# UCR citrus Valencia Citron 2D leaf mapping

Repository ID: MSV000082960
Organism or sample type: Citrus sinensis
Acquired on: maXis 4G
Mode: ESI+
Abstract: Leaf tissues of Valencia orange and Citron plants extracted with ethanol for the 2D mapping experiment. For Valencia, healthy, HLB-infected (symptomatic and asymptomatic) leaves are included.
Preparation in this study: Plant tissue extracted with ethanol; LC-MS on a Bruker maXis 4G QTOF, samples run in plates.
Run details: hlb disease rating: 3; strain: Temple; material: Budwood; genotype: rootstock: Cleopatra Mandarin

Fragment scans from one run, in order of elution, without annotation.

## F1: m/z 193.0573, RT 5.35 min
(133.042 41.9%)
(151.117 29.1%)
(152.028 27.9%)
(161.040 75.6%)
(170.042 100.0%)
(171.078 33.7%)
(179.013 29.1%)
(179.043 47.7%)
(180.045 29.1%)
(182.045 39.5%)
(183.085 36.0%)
(184.052 33.7%)
(188.065 34.9%)
(191.072 33.7%)

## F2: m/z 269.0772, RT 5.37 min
(157.088 39.4%)
(165.066 39.4%)
(167.082 42.4%)
(168.059 81.8%)
(185.046 98.5%)
(204.031 57.6%)
(207.102 37.9%)
(229.084 89.4%)
(238.978 83.3%)
(246.087 60.6%)
(250.069 45.5%)
(251.065 100.0%)
(257.069 40.9%)
(267.186 37.9%)

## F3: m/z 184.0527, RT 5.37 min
(97.968 6.9%)
(143.023 11.6%)
(143.982 5.8%)
(147.018 6.0%)
(155.087 9.4%)
(156.141 6.7%)
(159.968 17.2%)
(161.038 34.9%)
(170.040 100.0%)
(173.206 6.2%)
(174.179 8.9%)
(179.046 55.7%)
(182.053 45.8%)
(184.055 11.2%)

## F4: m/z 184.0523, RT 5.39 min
(115.053 7.9%)
(116.002 7.4%)
(140.032 6.5%)
(142.983 12.2%)
(155.082 13.0%)
(159.969 13.0%)
(161.036 24.3%)
(166.076 13.2%)
(168.997 6.5%)
(169.067 8.5%)
(170.041 100.0%)
(179.047 45.8%)
(180.050 7.0%)
(182.050 14.1%)

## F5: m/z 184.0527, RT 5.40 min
(131.973 13.3%)
(134.022 9.6%)
(146.177 9.6%)
(148.030 14.0%)
(149.981 10.9%)
(153.072 11.3%)
(159.968 43.0%)
(161.025 10.2%)
(165.073 11.9%)
(170.040 74.8%)
(178.982 10.2%)
(179.048 100.0%)
(182.053 47.8%)
(184.053 18.1%)

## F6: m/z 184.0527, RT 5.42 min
(129.066 11.6%)
(142.056 16.0%)
(148.044 12.8%)
(152.031 28.0%)
(155.086 19.6%)
(161.039 73.6%)
(164.042 13.6%)
(170.020 15.2%)
(170.042 73.2%)
(172.932 18.4%)
(173.045 14.4%)
(178.034 11.6%)
(179.046 100.0%)
(182.043 25.6%)

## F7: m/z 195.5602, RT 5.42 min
(124.036 8.2%)
(133.039 8.2%)
(152.033 42.9%)
(161.037 74.5%)
(162.030 7.6%)
(164.046 13.2%)
(170.041 100.0%)
(173.045 9.5%)
(174.973 15.5%)
(179.047 60.3%)
(182.046 34.5%)
(184.051 12.1%)
(191.054 7.6%)
(193.057 33.4%)

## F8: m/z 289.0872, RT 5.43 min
(161.036 6.5%)
(170.042 13.3%)
(175.036 7.9%)
(211.074 8.9%)
(213.057 9.6%)
(229.085 22.4%)
(248.061 7.7%)
(251.064 11.7%)
(257.064 26.8%)
(266.069 88.7%)
(267.065 8.2%)
(275.075 100.0%)
(278.077 11.7%)
(285.048 8.3%)

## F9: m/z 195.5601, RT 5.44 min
(128.063 5.9%)
(129.067 6.9%)
(133.040 8.9%)
(152.030 8.6%)
(155.083 7.4%)
(161.036 68.5%)
(170.041 100.0%)
(171.042 6.5%)
(173.049 10.8%)
(179.047 38.0%)
(182.052 16.4%)
(184.052 16.0%)
(191.053 6.0%)
(193.057 59.2%)

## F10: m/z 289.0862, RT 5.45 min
(175.036 5.2%)
(183.081 3.8%)
(211.076 8.2%)
(229.087 22.3%)
(251.065 12.4%)
(257.066 29.0%)
(258.070 3.9%)
(266.071 84.4%)
(267.075 5.0%)
(269.079 6.7%)
(275.076 100.0%)
(276.075 6.0%)
(278.085 10.0%)
(285.039 5.9%)

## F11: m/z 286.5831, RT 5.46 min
(161.034 5.7%)
(170.041 5.7%)
(175.039 14.0%)
(211.077 4.6%)
(213.054 5.0%)
(229.086 29.3%)
(248.060 8.1%)
(257.061 23.8%)
(266.069 55.8%)
(267.075 4.9%)
(273.068 8.5%)
(274.871 3.9%)
(275.077 100.0%)
(285.041 7.5%)

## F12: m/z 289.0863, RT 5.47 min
(168.063 4.3%)
(170.044 4.6%)
(175.039 9.2%)
(211.078 6.2%)
(229.086 25.2%)
(230.087 4.4%)
(251.067 9.8%)
(257.066 22.1%)
(266.069 62.5%)
(267.072 4.6%)
(275.029 4.5%)
(275.075 100.0%)
(276.074 4.4%)
(278.077 6.6%)

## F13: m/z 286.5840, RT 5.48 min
(155.084 8.0%)
(157.065 8.0%)
(183.078 6.3%)
(205.025 6.3%)
(211.071 8.3%)
(229.085 48.2%)
(230.944 9.5%)
(257.064 37.1%)
(265.996 6.3%)
(266.071 68.6%)
(273.080 14.1%)
(275.072 100.0%)
(283.698 6.7%)
(285.047 10.3%)

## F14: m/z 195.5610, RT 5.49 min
(128.061 12.1%)
(133.021 8.2%)
(137.005 10.4%)
(151.054 6.1%)
(152.030 23.7%)
(161.038 79.2%)
(163.076 7.2%)
(170.040 76.5%)
(174.980 8.8%)
(179.046 23.9%)
(182.052 11.0%)
(184.052 22.5%)
(186.072 6.3%)
(193.057 100.0%)

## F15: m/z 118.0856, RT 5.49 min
(100.040 6.9%)
(118.084 100.0%)

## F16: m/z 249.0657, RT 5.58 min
(147.012 55.9%)
(188.026 55.9%)
(197.026 88.1%)
(206.033 59.3%)
(219.041 83.0%)
(225.075 49.2%)
(226.043 52.5%)
(227.082 50.9%)
(229.024 74.6%)
(237.041 64.4%)
(237.147 69.5%)
(238.031 100.0%)
(242.061 57.6%)
(249.063 98.3%)

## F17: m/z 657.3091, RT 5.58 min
(187.098 1.7%)
(218.996 1.7%)
(227.092 9.0%)
(241.250 1.6%)
(245.139 2.3%)
(267.120 4.3%)
(413.177 16.1%)
(431.230 3.0%)
(453.211 11.4%)
(454.214 2.6%)
(484.799 2.3%)
(603.946 1.9%)
(619.310 1.5%)
(657.312 100.0%)

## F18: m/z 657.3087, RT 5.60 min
(163.146 1.6%)
(187.094 1.7%)
(227.090 1.7%)
(245.139 4.0%)
(337.102 2.5%)
(355.136 3.4%)
(359.116 3.9%)
(397.081 1.6%)
(413.179 12.5%)
(414.177 3.3%)
(433.093 1.8%)
(453.166 1.6%)
(453.213 10.1%)
(657.311 100.0%)

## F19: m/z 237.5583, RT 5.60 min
(175.017 62.2%)
(185.924 53.3%)
(192.151 66.6%)
(193.020 86.6%)
(195.080 55.6%)
(204.024 66.6%)
(212.009 55.6%)
(216.114 100.0%)
(219.022 53.3%)
(219.044 82.2%)
(226.047 71.1%)
(227.045 53.3%)
(228.028 55.6%)
(232.765 71.1%)

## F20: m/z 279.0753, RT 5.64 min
(147.046 18.3%)
(155.018 21.7%)
(212.029 18.9%)
(241.037 100.0%)
(249.045 31.4%)
(250.019 18.9%)
(250.043 46.9%)
(251.032 29.7%)
(257.240 19.4%)
(259.038 20.0%)
(260.055 41.1%)
(267.036 21.7%)
(275.071 38.9%)
(277.075 37.7%)

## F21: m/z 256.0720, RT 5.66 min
(153.073 20.1%)
(189.999 18.5%)
(201.055 28.1%)
(204.041 18.0%)
(205.048 37.0%)
(211.141 16.4%)
(212.918 16.4%)
(214.065 25.4%)
(217.051 59.3%)
(218.033 16.9%)
(229.051 38.6%)
(236.035 23.8%)
(241.052 31.2%)
(252.951 100.0%)

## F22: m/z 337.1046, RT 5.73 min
(128.116 6.1%)
(230.930 6.1%)
(233.156 6.9%)
(234.152 5.4%)
(245.919 6.5%)
(259.099 7.8%)
(282.129 9.1%)
(294.919 13.6%)
(312.931 13.0%)
(315.104 6.3%)
(316.855 5.6%)
(335.059 5.2%)
(335.227 12.5%)
(337.106 100.0%)

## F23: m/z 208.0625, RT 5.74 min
(84.959 36.4%)
(125.988 12.1%)
(143.994 31.0%)
(162.007 11.7%)
(167.015 11.7%)
(168.021 12.5%)
(172.121 13.4%)
(176.047 13.4%)
(185.004 12.1%)
(185.043 100.0%)
(194.055 34.7%)
(198.069 13.4%)
(199.074 16.7%)
(208.065 22.6%)

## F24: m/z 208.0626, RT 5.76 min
(143.994 15.9%)
(146.031 8.4%)
(154.039 8.6%)
(170.025 12.2%)
(185.047 100.0%)
(194.053 70.1%)
(196.039 13.8%)
(198.048 8.4%)
(199.060 36.5%)
(199.223 8.2%)
(200.048 19.6%)
(202.999 8.6%)
(206.057 9.8%)
(208.065 44.8%)

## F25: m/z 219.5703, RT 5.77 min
(128.948 17.5%)
(139.994 12.2%)
(144.015 16.2%)
(148.976 11.4%)
(177.005 21.4%)
(185.050 22.3%)
(194.049 13.5%)
(196.033 14.4%)
(197.055 38.4%)
(198.067 26.2%)
(207.042 100.0%)
(207.252 11.8%)
(208.063 28.8%)
(217.068 17.9%)

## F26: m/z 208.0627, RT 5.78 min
(128.948 7.9%)
(145.021 8.6%)
(159.066 6.9%)
(161.021 13.6%)
(169.032 12.3%)
(170.020 12.8%)
(184.968 9.0%)
(185.048 100.0%)
(194.051 36.2%)
(197.057 14.4%)
(198.063 10.5%)
(200.047 18.6%)
(203.064 8.8%)
(208.062 24.0%)

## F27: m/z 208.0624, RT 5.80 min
(134.012 6.7%)
(148.194 6.9%)
(156.023 6.7%)
(162.008 13.1%)
(169.042 9.4%)
(170.023 13.1%)
(171.082 23.2%)
(174.802 11.8%)
(176.043 34.7%)
(184.047 6.7%)
(185.047 100.0%)
(194.053 49.9%)
(199.049 7.3%)
(208.063 9.8%)

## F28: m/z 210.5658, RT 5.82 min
(102.972 8.4%)
(123.998 7.9%)
(160.027 9.0%)
(172.975 7.9%)
(176.025 12.6%)
(176.043 24.7%)
(176.787 9.0%)
(179.039 7.9%)
(185.049 100.0%)
(194.054 54.2%)
(194.094 14.9%)
(197.055 36.0%)
(199.056 9.3%)
(208.061 87.9%)

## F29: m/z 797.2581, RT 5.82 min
(259.103 8.9%)
(281.078 100.0%)
(282.078 21.7%)
(299.079 6.0%)
(305.089 5.8%)
(359.162 8.0%)
(366.049 6.3%)
(539.167 31.5%)
(540.172 19.2%)
(604.161 6.1%)
(682.412 6.3%)
(683.392 8.0%)
(795.481 18.3%)
(797.255 6.0%)

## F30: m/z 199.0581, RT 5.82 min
(146.962 22.7%)
(154.029 16.4%)
(158.956 20.0%)
(171.067 14.2%)
(174.973 100.0%)
(175.970 28.0%)
(176.012 31.6%)
(176.041 37.8%)
(176.118 14.2%)
(176.988 20.0%)
(185.046 90.7%)
(194.049 48.0%)
(194.991 15.1%)
(197.060 16.0%)

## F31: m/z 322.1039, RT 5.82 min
(159.113 5.2%)
(201.174 6.0%)
(219.177 18.1%)
(241.938 5.4%)
(251.120 5.8%)
(269.916 5.2%)
(275.061 5.4%)
(281.080 100.0%)
(282.082 20.8%)
(282.884 5.2%)
(289.176 6.7%)
(299.089 23.6%)
(306.100 10.5%)
(314.923 9.3%)

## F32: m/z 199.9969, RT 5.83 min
(106.991 26.0%)
(128.953 20.4%)
(142.030 22.5%)
(158.967 22.5%)
(170.023 45.8%)
(176.004 21.1%)
(176.978 96.5%)
(181.979 29.6%)
(185.050 49.3%)
(193.980 32.4%)
(194.050 33.8%)
(194.995 24.6%)
(196.112 40.8%)
(199.998 100.0%)

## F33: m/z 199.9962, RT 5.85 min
(140.962 23.0%)
(158.007 12.4%)
(159.967 12.0%)
(160.999 12.9%)
(167.034 12.9%)
(170.964 14.7%)
(174.977 13.4%)
(176.007 12.0%)
(176.037 14.7%)
(176.974 45.6%)
(177.985 13.4%)
(182.121 12.4%)
(194.054 36.4%)
(199.997 100.0%)

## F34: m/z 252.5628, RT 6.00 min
(134.963 25.2%)
(158.986 27.9%)
(159.020 26.1%)
(175.994 22.5%)
(184.021 30.6%)
(201.013 30.6%)
(203.031 24.3%)
(224.958 32.4%)
(226.034 100.0%)
(230.002 36.9%)
(234.049 36.0%)
(234.940 35.1%)
(235.039 83.8%)
(246.960 27.0%)

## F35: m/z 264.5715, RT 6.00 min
(131.053 40.8%)
(140.031 52.6%)
(177.046 42.1%)
(205.023 40.8%)
(218.936 47.4%)
(234.056 56.6%)
(235.041 54.0%)
(238.992 42.1%)
(244.033 77.6%)
(245.896 64.5%)
(250.044 46.0%)
(252.762 40.8%)
(253.064 100.0%)
(254.960 42.1%)

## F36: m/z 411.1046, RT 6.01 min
(210.146 6.0%)
(257.048 5.5%)
(266.052 7.3%)
(292.885 6.0%)
(310.915 10.2%)
(316.852 7.5%)
(334.813 5.6%)
(352.926 8.7%)
(354.875 6.4%)
(355.209 6.2%)
(368.890 6.0%)
(371.890 6.0%)
(388.888 11.3%)
(411.108 100.0%)

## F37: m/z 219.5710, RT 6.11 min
(114.972 30.7%)
(136.087 32.7%)
(146.038 35.6%)
(160.994 28.7%)
(164.009 27.7%)
(167.039 32.7%)
(176.044 100.0%)
(178.038 31.7%)
(187.032 32.7%)
(191.129 33.7%)
(204.051 31.7%)
(205.061 28.7%)
(208.063 30.7%)
(214.053 34.6%)

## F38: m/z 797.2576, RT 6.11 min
(281.079 100.0%)
(282.081 15.7%)
(299.089 26.0%)
(300.093 5.8%)
(416.117 2.2%)
(536.160 2.5%)
(539.167 30.0%)
(540.177 5.1%)

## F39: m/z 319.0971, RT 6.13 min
(166.076 9.4%)
(191.218 9.4%)
(198.958 11.1%)
(229.046 11.1%)
(258.927 10.2%)
(259.095 55.7%)
(278.077 27.0%)
(281.026 11.6%)
(281.079 58.0%)
(284.166 9.7%)
(287.074 50.0%)
(296.081 67.6%)
(299.089 11.9%)
(305.087 100.0%)

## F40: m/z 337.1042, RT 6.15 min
(192.952 7.8%)
(218.079 8.4%)
(258.084 10.2%)
(281.072 9.6%)
(287.080 10.2%)
(290.891 9.0%)
(294.014 12.9%)
(298.121 7.8%)
(299.897 12.0%)
(312.927 15.6%)
(324.894 8.4%)
(330.927 14.4%)
(335.220 12.6%)
(337.103 100.0%)

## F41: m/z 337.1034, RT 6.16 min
(159.972 6.8%)
(173.136 6.1%)
(197.058 7.0%)
(232.273 7.4%)
(263.123 8.3%)
(275.879 8.1%)
(285.086 6.3%)
(294.927 6.5%)
(298.895 6.1%)
(307.992 5.6%)
(312.926 6.5%)
(316.175 9.2%)
(335.221 25.7%)
(337.105 100.0%)

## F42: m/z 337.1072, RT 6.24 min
(91.057 20.3%)
(95.051 16.5%)
(125.015 100.0%)
(125.992 19.0%)
(126.017 26.6%)
(127.014 67.1%)
(128.062 17.1%)
(135.121 27.2%)
(163.034 23.4%)
(190.039 15.2%)
(235.172 24.7%)
(281.076 15.2%)
(294.907 29.7%)
(326.866 18.4%)

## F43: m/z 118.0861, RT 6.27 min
(105.522 13.4%)
(118.086 100.0%)

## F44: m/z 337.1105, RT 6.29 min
(84.090 53.9%)
(125.013 56.9%)
(195.057 44.6%)
(214.884 53.9%)
(222.953 38.5%)
(243.100 41.5%)
(274.978 55.4%)
(294.919 100.0%)
(298.112 53.9%)
(313.021 47.7%)
(319.230 50.8%)
(326.986 43.1%)
(335.056 38.5%)
(335.173 35.4%)

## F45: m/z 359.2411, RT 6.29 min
(78.984 12.6%)
(189.056 11.3%)
(189.918 11.3%)
(263.127 11.8%)
(271.103 16.8%)
(281.930 13.0%)
(306.904 11.3%)
(327.027 15.1%)
(329.878 13.4%)
(339.877 18.5%)
(341.247 16.8%)
(346.389 13.0%)
(355.022 12.2%)
(359.237 100.0%)

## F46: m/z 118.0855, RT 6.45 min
(94.016 7.6%)
(118.086 100.0%)

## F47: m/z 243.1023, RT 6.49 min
(117.071 13.2%)
(131.051 13.2%)
(132.053 14.5%)
(133.067 24.2%)
(162.031 11.0%)
(167.070 11.5%)
(169.056 11.5%)
(175.031 11.9%)
(189.055 89.8%)
(201.055 20.7%)
(224.025 11.0%)
(230.058 15.9%)
(233.870 11.5%)
(243.103 100.0%)

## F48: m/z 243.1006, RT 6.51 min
(120.878 8.5%)
(131.050 16.4%)
(168.053 7.9%)
(171.041 9.4%)
(173.064 10.9%)
(175.041 8.5%)
(189.053 43.0%)
(190.061 12.7%)
(207.028 7.3%)
(211.075 11.5%)
(213.044 8.8%)
(219.078 9.4%)
(227.096 8.8%)
(243.103 100.0%)

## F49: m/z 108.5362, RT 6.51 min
(87.004 28.4%)
(89.510 10.1%)
(96.007 13.8%)
(98.512 100.0%)
(99.008 14.7%)
(100.354 6.0%)

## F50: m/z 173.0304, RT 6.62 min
(89.018 10.9%)
(131.012 12.2%)
(148.021 10.9%)
(148.973 10.4%)
(150.013 100.0%)
(155.114 12.7%)
(171.033 13.1%)

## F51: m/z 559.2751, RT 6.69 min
(105.068 21.3%)
(129.055 23.6%)
(157.102 23.1%)
(187.097 50.7%)
(227.124 17.8%)
(311.204 16.0%)
(333.144 16.9%)
(367.193 40.0%)
(368.192 18.7%)
(373.183 19.6%)
(413.905 15.6%)
(455.204 16.4%)
(557.276 26.7%)
(559.271 100.0%)

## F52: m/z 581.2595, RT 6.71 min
(187.037 3.3%)
(345.105 3.3%)
(355.145 6.1%)
(368.873 3.8%)
(383.086 3.4%)
(388.866 4.2%)
(393.819 3.8%)
(395.162 3.8%)
(398.170 4.1%)
(422.145 3.5%)
(520.714 3.2%)
(564.743 3.8%)
(579.264 12.5%)
(581.254 100.0%)

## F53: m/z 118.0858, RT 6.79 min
(113.964 7.3%)
(118.086 100.0%)

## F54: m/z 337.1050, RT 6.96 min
(93.068 9.2%)
(158.040 9.2%)
(252.064 10.3%)
(255.944 12.5%)
(268.898 12.2%)
(274.964 12.5%)
(286.078 9.6%)
(297.901 11.1%)
(302.715 9.2%)
(303.049 9.2%)
(315.359 12.2%)
(326.921 14.0%)
(331.952 11.4%)
(337.102 100.0%)

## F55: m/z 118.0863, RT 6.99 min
(103.998 9.5%)
(118.085 100.0%)

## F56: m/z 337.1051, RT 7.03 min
(143.053 11.1%)
(203.925 10.3%)
(230.932 13.3%)
(236.848 11.1%)
(266.840 11.1%)
(269.917 10.7%)
(272.877 10.7%)
(276.890 11.8%)
(294.907 22.5%)
(299.903 10.7%)
(312.905 14.0%)
(335.134 12.9%)
(335.291 13.3%)
(337.102 100.0%)

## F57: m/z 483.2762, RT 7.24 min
(135.928 9.8%)
(140.017 10.5%)
(221.038 9.1%)
(262.011 9.4%)
(323.055 9.8%)
(374.820 10.1%)
(379.057 10.5%)
(398.837 9.4%)
(404.039 10.1%)
(413.334 12.6%)
(424.224 10.5%)
(455.959 10.8%)
(467.357 11.2%)
(483.274 100.0%)

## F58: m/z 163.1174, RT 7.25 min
(93.046 3.8%)
(115.960 3.4%)
(120.047 3.0%)
(122.093 3.0%)
(128.128 5.1%)
(135.081 6.3%)
(135.102 4.8%)
(141.091 4.6%)
(148.057 3.9%)
(148.074 3.5%)
(149.104 4.8%)
(149.121 15.3%)
(150.015 4.4%)
(163.117 100.0%)

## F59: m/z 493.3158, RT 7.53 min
(209.098 10.0%)
(265.078 15.7%)
(267.093 11.1%)
(316.357 12.1%)
(360.854 10.0%)
(415.852 10.0%)
(419.170 16.4%)
(419.499 11.8%)
(420.181 11.4%)
(422.169 14.6%)
(425.928 12.9%)
(427.799 11.8%)
(459.082 11.4%)
(493.310 100.0%)

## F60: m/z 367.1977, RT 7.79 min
(98.983 60.8%)
(128.984 10.8%)
(210.907 11.9%)
(232.910 9.7%)
(254.003 7.9%)
(255.066 19.4%)
(304.860 9.7%)
(324.176 10.8%)
(325.240 8.3%)
(327.925 10.1%)
(334.841 9.7%)
(344.877 7.9%)
(365.149 11.5%)
(367.200 100.0%)

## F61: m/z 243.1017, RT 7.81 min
(113.064 16.4%)
(118.926 19.9%)
(136.930 90.7%)
(154.942 82.8%)
(155.048 17.3%)
(172.954 44.7%)
(189.054 41.2%)
(190.961 100.0%)
(195.967 31.9%)
(200.040 15.0%)
(201.051 15.9%)
(213.976 54.0%)
(215.072 15.0%)
(236.992 25.2%)

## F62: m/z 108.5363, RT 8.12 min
(87.006 23.8%)
(87.454 5.2%)
(95.012 9.3%)
(98.512 100.0%)
(100.294 5.2%)

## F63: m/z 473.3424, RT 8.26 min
(151.145 8.6%)
(254.135 8.1%)
(310.922 7.6%)
(320.016 7.6%)
(329.899 9.3%)
(345.863 7.9%)
(352.848 9.6%)
(367.877 7.9%)
(368.873 7.9%)
(386.855 9.3%)
(424.824 10.1%)
(440.095 7.9%)
(446.498 7.9%)
(473.343 100.0%)

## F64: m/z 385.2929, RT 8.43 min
(136.901 5.7%)
(236.861 10.4%)
(246.075 6.8%)
(286.888 8.3%)
(292.836 5.7%)
(339.031 5.7%)
(342.146 6.5%)
(346.060 6.2%)
(359.869 6.8%)
(365.872 5.7%)
(379.034 7.6%)
(379.065 8.3%)
(383.066 7.6%)
(385.293 100.0%)

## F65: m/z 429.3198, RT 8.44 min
(124.118 10.8%)
(222.948 10.4%)
(226.905 11.6%)
(228.986 12.4%)
(250.018 10.4%)
(290.893 15.1%)
(318.087 11.2%)
(370.817 16.2%)
(379.832 10.8%)
(391.359 13.1%)
(404.354 12.0%)
(404.857 10.4%)
(407.864 12.4%)
(429.320 100.0%)

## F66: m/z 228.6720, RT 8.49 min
(128.951 34.8%)
(131.047 34.8%)
(154.110 56.5%)
(159.045 65.2%)
(175.037 33.7%)
(176.048 35.9%)
(182.077 37.0%)
(185.111 65.2%)
(187.045 39.1%)
(187.078 52.2%)
(200.942 46.8%)
(204.969 63.0%)
(207.142 100.0%)
(213.055 46.8%)

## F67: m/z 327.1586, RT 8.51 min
(97.028 8.3%)
(109.100 10.1%)
(121.066 11.6%)
(231.062 10.1%)
(239.069 23.9%)
(259.067 10.9%)
(269.069 10.1%)
(280.910 10.5%)
(283.268 9.8%)
(298.122 9.8%)
(302.969 15.2%)
(314.895 12.3%)
(322.894 10.1%)
(327.162 100.0%)

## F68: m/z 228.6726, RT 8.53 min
(154.112 23.1%)
(159.044 10.9%)
(163.080 9.8%)
(175.037 29.6%)
(187.039 19.6%)
(193.130 36.7%)
(195.208 13.0%)
(201.046 16.0%)
(207.121 11.1%)
(207.143 100.0%)
(211.075 9.8%)
(213.058 26.1%)
(214.063 14.1%)
(215.159 18.8%)

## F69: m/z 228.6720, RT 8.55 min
(131.085 18.8%)
(136.950 20.6%)
(154.114 79.4%)
(159.037 28.5%)
(175.038 90.9%)
(186.961 20.6%)
(187.036 20.6%)
(187.075 19.4%)
(193.127 46.6%)
(207.145 100.0%)
(213.058 37.6%)
(214.063 33.9%)
(214.150 41.2%)
(227.025 27.3%)

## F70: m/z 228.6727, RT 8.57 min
(154.113 48.2%)
(163.818 22.7%)
(163.938 24.8%)
(175.040 63.8%)
(179.112 27.7%)
(185.057 57.5%)
(187.038 30.5%)
(187.072 39.0%)
(193.131 22.7%)
(199.968 27.0%)
(204.976 28.4%)
(207.142 100.0%)
(213.053 53.9%)
(227.112 22.7%)

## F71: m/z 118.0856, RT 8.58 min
(77.001 10.9%)
(118.085 100.0%)

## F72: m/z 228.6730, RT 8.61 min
(91.953 27.2%)
(98.010 29.4%)
(145.093 25.0%)
(156.141 36.0%)
(157.087 24.3%)
(158.075 22.1%)
(159.041 36.8%)
(173.093 32.3%)
(175.036 88.2%)
(187.039 27.2%)
(204.973 32.3%)
(207.141 100.0%)
(211.076 25.7%)
(213.053 27.2%)

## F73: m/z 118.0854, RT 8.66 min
(104.017 10.8%)
(118.085 100.0%)

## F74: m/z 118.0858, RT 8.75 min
(116.969 5.1%)
(117.070 14.7%)
(117.963 5.1%)
(117.981 3.7%)
(118.086 100.0%)

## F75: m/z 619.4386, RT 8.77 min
(148.120 3.6%)
(212.916 3.6%)
(246.128 3.8%)
(338.097 4.3%)
(415.494 4.5%)
(427.448 4.9%)
(443.845 3.8%)
(457.825 3.9%)
(477.792 4.9%)
(516.751 3.8%)
(544.446 3.8%)
(551.414 4.8%)
(563.348 4.2%)
(619.433 100.0%)

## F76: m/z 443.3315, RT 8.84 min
(231.137 5.1%)
(299.911 6.9%)
(302.935 4.7%)
(341.856 4.5%)
(364.887 5.7%)
(369.363 4.8%)
(372.854 4.5%)
(381.846 7.7%)
(384.895 5.1%)
(396.892 4.7%)
(403.185 25.5%)
(404.198 10.1%)
(422.997 5.0%)
(443.336 100.0%)

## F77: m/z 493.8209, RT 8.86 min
(165.104 3.3%)
(214.131 3.4%)
(235.128 3.9%)
(250.154 4.6%)
(300.153 4.3%)
(317.705 4.4%)
(323.391 3.3%)
(351.068 4.0%)
(359.724 5.4%)
(399.365 3.9%)
(423.281 4.5%)
(451.518 4.0%)
(484.823 4.8%)
(493.819 100.0%)

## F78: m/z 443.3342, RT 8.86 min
(326.794 8.6%)
(326.928 7.7%)
(333.060 6.9%)
(343.843 6.6%)
(366.153 6.9%)
(381.898 6.4%)
(395.218 6.9%)
(400.824 9.1%)
(403.184 44.2%)
(404.198 11.3%)
(404.836 6.9%)
(406.151 7.5%)
(408.476 6.4%)
(443.335 100.0%)

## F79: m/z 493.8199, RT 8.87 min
(176.085 6.9%)
(176.845 7.8%)
(241.160 9.8%)
(270.313 7.8%)
(324.807 8.3%)
(359.931 7.4%)
(366.846 7.8%)
(381.246 7.1%)
(387.441 8.9%)
(403.835 8.3%)
(428.842 10.9%)
(437.774 7.1%)
(461.658 8.7%)
(493.822 100.0%)

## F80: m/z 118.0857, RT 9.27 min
(101.982 7.0%)
(118.086 100.0%)

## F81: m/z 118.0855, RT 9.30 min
(93.249 8.0%)
(118.085 100.0%)

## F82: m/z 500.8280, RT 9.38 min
(221.125 4.1%)
(237.163 2.5%)
(244.950 2.2%)
(248.153 2.7%)
(270.153 2.2%)
(331.205 2.4%)
(401.774 2.9%)
(410.045 2.4%)
(432.413 2.2%)
(464.102 2.2%)
(481.342 2.7%)
(487.325 2.5%)
(491.816 2.7%)
(500.827 100.0%)

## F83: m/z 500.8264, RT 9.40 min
(199.073 1.4%)
(245.142 1.3%)
(293.874 2.0%)
(297.698 2.6%)
(302.862 1.4%)
(317.204 6.3%)
(345.232 1.7%)
(349.737 1.5%)
(373.746 1.6%)
(425.271 1.5%)
(430.292 2.1%)
(486.827 4.5%)
(497.829 1.7%)
(500.826 100.0%)

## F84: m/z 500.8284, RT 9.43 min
(244.084 3.8%)
(251.147 3.1%)
(317.207 2.7%)
(322.195 3.6%)
(330.972 2.7%)
(373.751 5.2%)
(417.961 3.1%)
(430.292 3.0%)
(430.789 4.2%)
(437.264 2.7%)
(469.802 3.3%)
(485.806 3.2%)
(487.833 6.0%)
(500.830 100.0%)

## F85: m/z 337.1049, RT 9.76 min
(156.896 9.9%)
(202.886 9.2%)
(212.990 9.2%)
(252.168 8.1%)
(270.932 9.9%)
(292.898 6.6%)
(294.919 9.2%)
(308.907 7.7%)
(310.839 9.5%)
(314.969 6.2%)
(317.174 12.1%)
(327.897 9.2%)
(333.923 6.2%)
(337.104 100.0%)

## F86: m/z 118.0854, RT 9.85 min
(94.936 2.9%)
(118.085 100.0%)

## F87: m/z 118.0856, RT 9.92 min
(112.951 6.8%)
(118.086 100.0%)

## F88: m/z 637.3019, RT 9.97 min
(80.945 4.7%)
(147.112 5.8%)
(163.010 5.3%)
(239.051 9.1%)
(241.938 5.1%)
(263.908 6.0%)
(337.023 25.4%)
(393.083 25.9%)
(433.821 4.7%)
(469.115 4.7%)
(525.182 15.0%)
(581.243 59.3%)
(582.234 14.5%)
(637.306 100.0%)

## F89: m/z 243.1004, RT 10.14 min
(98.072 18.6%)
(115.967 14.1%)
(131.046 11.6%)
(136.933 11.6%)
(155.085 11.6%)
(159.078 16.1%)
(173.058 11.6%)
(188.073 11.1%)
(202.095 18.6%)
(204.019 17.1%)
(210.883 13.6%)
(211.073 11.6%)
(238.920 11.6%)
(243.098 100.0%)

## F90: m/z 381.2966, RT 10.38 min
(212.141 85.3%)
(213.141 76.4%)
(297.852 64.7%)
(303.070 97.1%)
(310.845 61.7%)
(314.879 55.9%)
(315.845 79.4%)
(324.230 70.6%)
(331.224 79.4%)
(334.833 82.3%)
(338.320 64.7%)
(340.850 55.9%)
(349.239 100.0%)
(362.391 70.6%)

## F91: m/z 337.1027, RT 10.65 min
(153.161 7.8%)
(226.097 12.2%)
(229.101 12.2%)
(242.931 12.2%)
(250.032 9.8%)
(250.207 7.4%)
(274.886 14.5%)
(284.136 8.1%)
(302.802 8.1%)
(319.293 10.8%)
(321.838 8.1%)
(333.683 13.2%)
(333.862 9.1%)
(337.102 100.0%)
